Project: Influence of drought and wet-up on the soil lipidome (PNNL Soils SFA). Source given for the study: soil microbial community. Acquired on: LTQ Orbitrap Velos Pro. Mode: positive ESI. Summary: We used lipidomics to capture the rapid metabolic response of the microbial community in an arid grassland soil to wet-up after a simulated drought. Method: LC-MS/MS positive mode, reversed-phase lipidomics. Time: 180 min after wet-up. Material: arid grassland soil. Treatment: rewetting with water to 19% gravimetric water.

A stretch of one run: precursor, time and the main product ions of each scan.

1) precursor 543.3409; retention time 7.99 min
strong (>30%): 486.362 525.358
medium (5-30%): 459.307 475.354 485.412 487.367 507.435 511.282 524.413 526.390

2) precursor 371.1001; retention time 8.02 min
strong (>30%): 266.998 285.009 355.069
medium (5-30%): 149.045 281.050
weak (<5%): 147.080 268.977 299.061 315.158 339.038

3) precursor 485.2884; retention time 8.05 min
strong (>30%): 133.021 351.108
medium (5-30%): 147.042 169.029 187.004 285.124 303.193 333.090 335.205 467.288

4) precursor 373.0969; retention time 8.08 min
strong (>30%): 268.996 287.006 357.067
medium (5-30%): 235.096 266.999 267.998 283.046 285.009 286.010 355.189

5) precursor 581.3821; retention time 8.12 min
strong (>30%): 525.180
medium (5-30%): 337.023 389.195 393.086 469.117
weak (<5%): 147.117 239.046 373.200 457.258 513.321

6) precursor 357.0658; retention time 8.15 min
strong (>30%): 268.996 287.006 357.067
medium (5-30%): 245.080 266.998 267.999 285.009 286.009 301.143
weak (<5%): 341.036

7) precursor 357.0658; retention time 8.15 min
strong (>30%): 268.929 301.084 339.228
medium (5-30%): 267.026 267.865 269.934 287.000 341.135
weak (<5%): 271.024 284.883

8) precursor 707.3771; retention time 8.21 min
strong (>30%): 639.304 689.489
medium (5-30%): 567.267 571.298 581.279 583.247 605.373 619.356 651.352 688.792

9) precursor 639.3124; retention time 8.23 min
strong (>30%): 583.276
medium (5-30%): 571.339 581.382 582.328 621.428
weak (<5%): 499.279 513.272 527.212 555.304 569.312

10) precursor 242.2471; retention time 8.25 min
strong (>30%): 224.257 225.220
medium (5-30%): 115.124 164.059 171.058 183.184
weak (<5%): 140.041 210.167

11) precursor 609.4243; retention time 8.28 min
strong (>30%): 551.326
medium (5-30%): 465.314 496.353 533.421 541.382 591.439
weak (<5%): 483.235 551.936 573.490 590.562

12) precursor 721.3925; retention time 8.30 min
strong (>30%): 581.283 597.312 619.367 653.381 665.327 703.456
medium (5-30%): 513.217 585.345 637.317 702.516

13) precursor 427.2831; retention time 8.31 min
strong (>30%): 303.132 409.295
medium (5-30%): 357.206 359.182 371.203 391.310
weak (<5%): 343.181 367.232 381.370 399.359

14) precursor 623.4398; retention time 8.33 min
strong (>30%): 547.360 565.350 605.389
medium (5-30%): 479.251 555.376
weak (<5%): 499.245 554.364 567.326 587.428 595.387

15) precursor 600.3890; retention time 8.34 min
strong (>30%): 497.268 515.327 565.416 582.462 583.388
medium (5-30%): 261.200 409.185 514.485 532.335 564.780

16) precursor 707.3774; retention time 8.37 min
strong (>30%): 639.257 689.473
medium (5-30%): 567.247 571.225 581.298 583.212 605.348 619.392 651.442 688.608

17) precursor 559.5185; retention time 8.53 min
strong (>30%): 280.163
medium (5-30%): 245.206 263.149 409.159 541.409
weak (<5%): 435.158 491.333 503.318 523.462 542.456

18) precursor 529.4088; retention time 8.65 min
strong (>30%): 437.433 455.429 511.403
medium (5-30%): 381.366 473.399
weak (<5%): 363.382 399.349 472.424 493.384 512.063

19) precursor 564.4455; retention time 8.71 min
strong (>30%): 495.371 496.391 497.350 529.467 546.451 547.407
medium (5-30%): 440.284 441.261 479.454 509.195

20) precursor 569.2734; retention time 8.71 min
strong (>30%): 501.341 513.211 551.454
medium (5-30%): 293.096 359.185 365.215 481.351 483.332 500.460 550.539

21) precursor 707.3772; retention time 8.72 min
strong (>30%): 571.280 639.310 689.442
medium (5-30%): 463.352 583.225 594.464 605.340 619.347 651.261 688.528

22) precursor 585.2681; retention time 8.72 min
strong (>30%): 293.138
medium (5-30%): 275.127 277.106 279.122 317.138 333.169 359.184 585.269
weak (<5%): 239.090 347.184

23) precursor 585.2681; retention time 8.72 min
strong (>30%): 293.062 517.320 566.490 567.376
medium (5-30%): 359.147 499.316 501.220 515.363 516.375 549.378

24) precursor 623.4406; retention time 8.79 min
strong (>30%): 565.422 605.406
medium (5-30%): 479.320 510.389 547.357 555.340 564.761 567.290
weak (<5%): 587.392 606.369

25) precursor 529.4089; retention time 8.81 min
strong (>30%): 437.381 455.408 511.444
medium (5-30%): 381.430
weak (<5%): 363.395 399.310 469.433 473.355 493.399 510.813

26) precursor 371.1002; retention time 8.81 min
strong (>30%): 266.998 285.009 355.069
medium (5-30%): 147.080 149.045 247.096 259.096 281.050 315.158
weak (<5%): 299.062

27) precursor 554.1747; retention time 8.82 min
strong (>30%): 361.199 362.203
medium (5-30%): 221.081 222.084 285.148 286.152 332.193 343.189 344.193 360.223

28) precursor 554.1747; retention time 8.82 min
strong (>30%): 430.260 485.373 486.356
medium (5-30%): 361.200 362.214 417.277 418.288 429.291 535.409 536.446

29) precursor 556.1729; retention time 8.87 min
strong (>30%): 496.364 537.663 538.472 539.520
medium (5-30%): 373.073 487.441 488.403 507.496 520.504 521.432

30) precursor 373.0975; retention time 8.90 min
strong (>30%): 268.996 287.006 357.067
medium (5-30%): 135.062 235.096 266.998 284.266 285.009 289.143 355.188

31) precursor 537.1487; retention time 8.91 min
strong (>30%): 469.303 518.450 519.429
medium (5-30%): 184.034 345.174 401.347 413.311 468.485 496.443 501.364

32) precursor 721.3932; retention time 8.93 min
strong (>30%): 619.341 653.301 703.501
medium (5-30%): 569.284 581.338 585.312 597.248 637.384 665.302 702.744

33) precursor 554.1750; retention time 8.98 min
strong (>30%): 486.379 487.329 495.319 537.417
medium (5-30%): 418.370 431.365 499.243 511.274 519.393 536.448

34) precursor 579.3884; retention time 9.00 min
strong (>30%): 511.245 561.383
medium (5-30%): 369.196 387.210 425.259 443.248 455.228 493.391 509.303 560.550

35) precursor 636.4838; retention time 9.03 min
strong (>30%): 568.417 618.449
medium (5-30%): 498.411 500.403 550.508 566.399 567.399 578.381 600.473 619.473

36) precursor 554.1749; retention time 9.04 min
strong (>30%): 485.342 486.319 536.411
medium (5-30%): 417.271 418.220 429.299 430.260 497.348 498.361 535.390

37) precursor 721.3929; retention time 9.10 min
strong (>30%): 581.306 585.284 619.366 653.375 703.468
medium (5-30%): 569.313 597.274 637.463 665.317 702.727

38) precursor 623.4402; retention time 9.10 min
strong (>30%): 565.369
medium (5-30%): 605.470
weak (<5%): 479.349 497.451 510.436 555.487 567.361 579.503

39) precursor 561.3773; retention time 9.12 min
strong (>30%): 176.992
medium (5-30%): 144.933 251.010 493.315 543.393
weak (<5%): 367.306 425.243 487.346 505.230 542.454

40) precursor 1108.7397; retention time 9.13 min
strong (>30%): 643.427 661.404 799.445 1090.744
medium (5-30%): 625.511 943.740 1039.706 1040.645 1050.741 1076.994

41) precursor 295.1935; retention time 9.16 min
strong (>30%): 239.142 277.218
medium (5-30%): 137.043 211.130 249.293 259.209 266.305 278.208
weak (<5%): 189.241 197.194

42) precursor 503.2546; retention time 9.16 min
strong (>30%): 133.013 485.344
medium (5-30%): 186.974 369.174 444.302 467.368 484.517 486.392
weak (<5%): 243.088 435.293

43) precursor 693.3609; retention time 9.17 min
strong (>30%): 605.297 625.335 637.337 675.436
medium (5-30%): 567.311 569.290 624.503 635.425 657.493 674.516

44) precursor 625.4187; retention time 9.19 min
strong (>30%): 263.091 265.106 279.123 295.193 347.181 499.193 569.229
medium (5-30%): 291.124 313.200 563.811

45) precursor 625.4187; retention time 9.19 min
strong (>30%): 567.405 607.484
medium (5-30%): 499.298 549.458 557.411 565.530 566.451 569.355 589.382 593.322

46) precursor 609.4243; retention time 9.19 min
strong (>30%): 353.235
medium (5-30%): 109.101 295.193 323.225 352.252 359.185 423.251
weak (<5%): 279.198 296.196 593.220

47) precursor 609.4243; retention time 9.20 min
strong (>30%): 551.355 591.442
medium (5-30%): 353.201 541.350 577.396 590.639
weak (<5%): 483.424 549.427 573.521 592.178

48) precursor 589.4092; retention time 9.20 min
strong (>30%): 176.986 251.050 570.449 571.421
medium (5-30%): 144.978 333.193 519.333 520.339 521.315 545.391

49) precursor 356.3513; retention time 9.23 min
strong (>30%): 296.113 324.227 338.246 356.355
medium (5-30%): 295.171 297.155 300.115 301.122 314.240 339.231

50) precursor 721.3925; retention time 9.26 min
strong (>30%): 585.338 619.405 653.286 703.519
medium (5-30%): 581.470 597.316 637.409 663.521 665.425 702.567

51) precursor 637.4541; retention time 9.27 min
strong (>30%): 561.341
medium (5-30%): 493.318 569.396 579.430 619.423
weak (<5%): 303.119 425.283 427.306 578.819 581.293

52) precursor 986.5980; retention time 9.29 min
strong (>30%): 483.284 968.725 969.648
medium (5-30%): 918.707 928.709 942.789 950.767 951.799 954.807 967.849

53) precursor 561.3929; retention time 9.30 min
strong (>30%): 425.295 493.321 543.452
medium (5-30%): 177.034 303.160 369.237 427.321 437.297 491.356 542.503

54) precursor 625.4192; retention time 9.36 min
strong (>30%): 567.441 607.375
medium (5-30%): 499.343 512.343 557.371 569.265 579.298 589.338 597.364 608.397

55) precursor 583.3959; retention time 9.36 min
strong (>30%): 515.325 565.410
medium (5-30%): 361.247 379.164 481.337 497.245 514.367 527.407 547.429 564.514

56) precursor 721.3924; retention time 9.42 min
strong (>30%): 619.346 653.250 703.476
medium (5-30%): 569.359 581.341 585.286 597.262 637.356 665.348 702.499

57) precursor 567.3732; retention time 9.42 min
strong (>30%): 375.215
medium (5-30%): 135.117 235.096 285.148 291.158 303.159 341.210 357.205 359.221 443.278

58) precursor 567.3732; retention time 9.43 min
strong (>30%): 443.343 499.388
medium (5-30%): 359.258 375.217 431.307 481.346 498.549 523.398 548.567 549.425

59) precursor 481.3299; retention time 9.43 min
strong (>30%): 413.254
medium (5-30%): 273.083 289.117 345.160 357.171 411.258 425.246 463.331
weak (<5%): 341.156 397.273

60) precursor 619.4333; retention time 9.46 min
strong (>30%): 493.322 495.291 551.368 601.380
medium (5-30%): 343.158 347.115 415.251 549.363 563.291 619.429
